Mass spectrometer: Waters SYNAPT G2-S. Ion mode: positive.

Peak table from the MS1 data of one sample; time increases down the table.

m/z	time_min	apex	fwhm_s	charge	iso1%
362.151	12.33	3.4e2	96	-	-
734.816	12.33	3.4e2	36	-	-
333.337	12.33	3.3e2	41	-	-
231.251	12.33	2.1e2	51	-	-
152.119	12.39	7.6e2	69	-	-
144.082	12.39	6.8e2	140	-	-
514.878	12.39	6.3e2	52	-	-
766.766	12.39	4.1e2	31	-	-
614.807	12.39	3.4e2	56	-	-
829.720	12.39	2.8e2	40	-	-
316.181	12.39	2.6e2	52	-	-
184.113	12.39	2.6e2	20	-	-
162.103	12.47	7.9e2	196	-	-
191.130	12.47	4.5e2	212	-	-
359.203	12.47	4.2e2	163	-	-
429.321	12.47	3.1e2	104	-	-
235.131	12.47	2.9e2	31	-	-
220.207	12.47	2.9e2	36	-	-
396.874	12.47	2.1e2	40	-	-
125.108	12.53	1.4e3	221	-	-
125.072	12.53	5.7e2	281	-	-
355.289	12.53	4.3e2	28	-	-
277.105	12.53	3.8e2	188	-	-
691.496	12.53	3.5e2	48	-	-
175.099	12.53	3.3e2	61	-	-
705.509	12.53	2.8e2	89	-	-
719.536	12.53	2.6e2	23	-	-
173.108	12.53	2.0e2	31	-	-
275.110	12.53	1.9e2	25	-	-
123.093	12.61	1.5e3	56	-	-
110.072	12.61	9.0e2	236	-	-
135.004	12.61	6.7e2	228	-	-
255.121	12.61	5.6e2	60	-	-
134.072	12.61	4.7e2	188	-	-
333.099	12.61	4.4e2	61	-	-
273.132	12.61	4.0e2	64	-	-
401.143	12.61	2.8e2	76	-	-
150.103	12.66	8.2e2	225	-	-
333.095	12.66	6.4e2	193	-	-
180.114	12.66	4.1e2	76	-	-
251.124	12.66	3.7e2	41	-	-
818.766	12.66	3.6e2	44	-	-
164.107	12.66	3.6e2	81	-	-
308.208	12.66	2.6e2	48	-	-
100.077	12.66	2.5e2	36	-	-
113.071	12.66	2.2e2	31	-	-
241.106	12.66	2.1e2	16	-	-
257.137	12.74	1.6e3	245	1	17
112.897	12.74	8.6e2	188	-	-
285.204	12.74	7.6e2	76	-	-
787.585	12.74	6.0e2	31	1	56
147.093	12.74	5.7e2	221	-	-
289.125	12.74	5.2e2	40	-	-
181.097	12.74	4.4e2	104	-	-
305.157	12.74	3.9e2	60	-	-
712.238	12.74	3.5e2	25	-	-
166.135	12.74	2.7e2	72	-	-
204.124	12.74	2.4e2	56	-	-
329.158	12.74	2.3e2	41	-	-
207.098	12.74	2.3e2	36	-	-
177.139	12.74	2.3e2	28	-	-
430.243	12.74	2.3e2	36	-	-
138.104	12.80	1.2e3	221	-	-
761.568	12.80	6.4e2	41	-	-
329.193	12.80	4.5e2	40	-	-
350.255	12.80	3.9e2	56	-	-
745.596	12.80	3.9e2	36	-	-
358.841	12.80	3.6e2	43	-	-
232.169	12.80	3.0e2	84	-	-
174.103	12.80	2.9e2	28	-	-
225.111	12.80	2.8e2	53	-	-
376.256	12.80	2.1e2	25	-	-
175.133	12.86	6.5e2	144	-	-
227.128	12.86	5.0e2	60	-	-
151.087	12.86	4.3e2	91	-	-
150.092	12.86	3.6e2	160	-	-
126.086	12.86	3.2e2	28	-	-
184.112	12.86	3.1e2	28	-	-
213.111	12.94	1.6e3	232	-	-
259.116	12.94	5.9e2	79	-	-
415.151	12.94	4.5e2	21	-	-
180.103	12.94	3.6e2	23	-	-
167.093	12.94	2.8e2	128	-	-
221.116	12.94	2.6e2	51	-	-
349.182	12.94	2.5e2	41	-	-
186.104	12.94	2.1e2	43	-	-
111.092	12.99	9.2e2	204	-	-
125.091	12.99	8.6e2	238	-	-
150.128	12.99	6.2e2	96	-	-
441.299	12.99	4.8e2	16	-	-
179.118	12.99	4.4e2	64	-	-
313.162	12.99	3.9e2	96	-	-
395.239	12.99	3.4e2	28	-	-
402.358	12.99	3.1e2	132	-	-
771.609	12.99	2.8e2	28	-	-
483.179	13.07	1.4e3	21	-	-
139.915	13.07	7.9e2	40	-	-
148.113	13.07	4.6e2	35	-	-
124.076	13.07	3.6e2	20	-	-
802.791	13.07	3.2e2	28	-	-
123.942	13.13	9.1e2	43	-	-
247.167	13.13	8.2e2	120	-	-
453.849	13.13	5.5e2	28	-	-
399.180	13.13	5.4e2	25	-	-
229.069	13.13	5.4e2	71	-	-
107.061	13.13	4.9e2	43	-	-
845.699	13.13	4.2e2	63	-	-
817.668	13.13	3.9e2	32	-	-
436.859	13.21	1.7e3	15	-	-
165.114	13.21	1.6e3	28	-	-
384.845	13.21	1.1e3	23	-	-
234.895	13.21	9.6e2	32	-	-
452.833	13.21	9.5e2	28	-	-
370.869	13.21	8.6e2	15	-	-
354.895	13.21	8.3e2	15	-	-
588.807	13.21	7.6e2	20	-	-
479.850	13.21	7.2e2	15	-	-
243.942	13.21	6.7e2	23	-	-
488.875	13.21	5.9e2	20	-	-
270.978	13.21	5.2e2	208	-	-
250.868	13.21	5.1e2	51	-	-
421.231	13.21	4.8e2	35	-	-
193.133	13.21	4.8e2	32	-	-
342.859	13.21	4.3e2	35	-	-
657.809	13.21	4.2e2	35	-	-
831.673	13.21	4.0e2	56	-	-
327.904	13.21	3.7e2	40	-	-
286.950	13.21	3.6e2	23	-	-
134.072	13.21	3.3e2	20	-	-
343.877	13.21	2.5e2	28	-	-
750.787	13.27	1.8e3	12	-	-
216.924	13.27	1.5e3	28	-	-
368.872	13.27	1.5e3	15	-	-
148.088	13.27	1.4e3	89	-	-
231.123	13.27	1.4e3	25	-	-
146.981	13.27	1.3e3	112	-	-
478.836	13.27	1.3e3	15	-	-
190.913	13.27	1.3e3	12	-	-
792.768	13.27	1.2e3	15	-	-
572.833	13.27	1.2e3	15	-	-
274.874	13.27	1.2e3	20	-	-
682.795	13.27	1.1e3	12	-	-
248.871	13.27	1.1e3	56	-	-
166.098	13.27	1.0e3	116	-	-
260.899	13.27	1.0e3	12	-	-
395.890	13.27	9.9e2	12	-	-
107.968	13.27	8.2e2	33	-	-
259.917	13.27	7.9e2	48	-	-
778.791	13.27	7.4e2	15	-	-
290.075	13.27	6.9e2	60	-	-
275.891	13.27	6.6e2	20	-	-
438.856	13.27	6.3e2	15	-	-
656.795	13.27	6.1e2	15	-	-
149.083	13.27	5.6e2	15	-	-
710.806	13.27	5.6e2	20	-	-
520.819	13.27	5.0e2	15	-	-
252.877	13.27	4.5e2	41	-	-
103.076	13.27	4.3e2	76	-	-
445.168	13.27	3.6e2	60	-	-
118.066	13.27	3.5e2	183	-	-
277.104	13.27	3.3e2	15	-	-
318.123	13.27	3.3e2	51	-	-
190.111	13.27	3.0e2	35	-	-
189.114	13.33	1.0e3	20	-	-
133.064	13.47	1.4e3	24	-	-
154.968	13.47	8.0e2	23	-	-
185.885	13.47	5.8e2	31	-	-
110.978	13.47	4.1e2	31	-	-
109.961	13.54	4.6e2	16	-	-
140.988	13.54	4.3e2	28	-	-
139.965	13.54	4.2e2	36	-	-
230.891	13.60	1.8e3	36	-	-
115.979	13.60	7.1e2	28	-	-
123.956	13.60	4.1e2	23	-	-
186.902	13.60	3.6e2	31	-	-
125.955	13.60	3.6e2	16	-	-
321.890	13.60	2.2e2	28	-	-
112.979	13.68	4.2e2	64	-	-
183.959	13.68	3.3e2	51	-	-
210.926	13.68	2.9e2	32	-	-
111.969	13.74	1.7e3	36	-	-
258.887	13.74	6.6e2	47	-	-
217.860	13.74	6.4e2	44	-	-
196.411	13.74	5.8e2	31	-	-
329.850	13.74	5.3e2	12	-	-
140.996	13.74	5.0e2	24	-	-
160.965	13.74	4.3e2	47	-	-
154.990	13.74	2.8e2	28	-	-
135.993	13.79	1.3e3	44	-	-
116.975	13.79	1.1e3	28	-	-
219.899	13.79	8.8e2	28	-	-
291.864	13.79	5.4e2	47	-	-
185.894	13.79	4.6e2	39	-	-
246.863	13.79	4.4e2	36	-	-
187.406	13.79	4.3e2	47	-	-
297.874	13.79	4.2e2	31	-	-
325.872	13.79	3.7e2	36	-	-
295.838	13.79	3.7e2	28	-	-
151.947	13.79	3.6e2	31	-	-
162.938	13.79	3.5e2	35	-	-
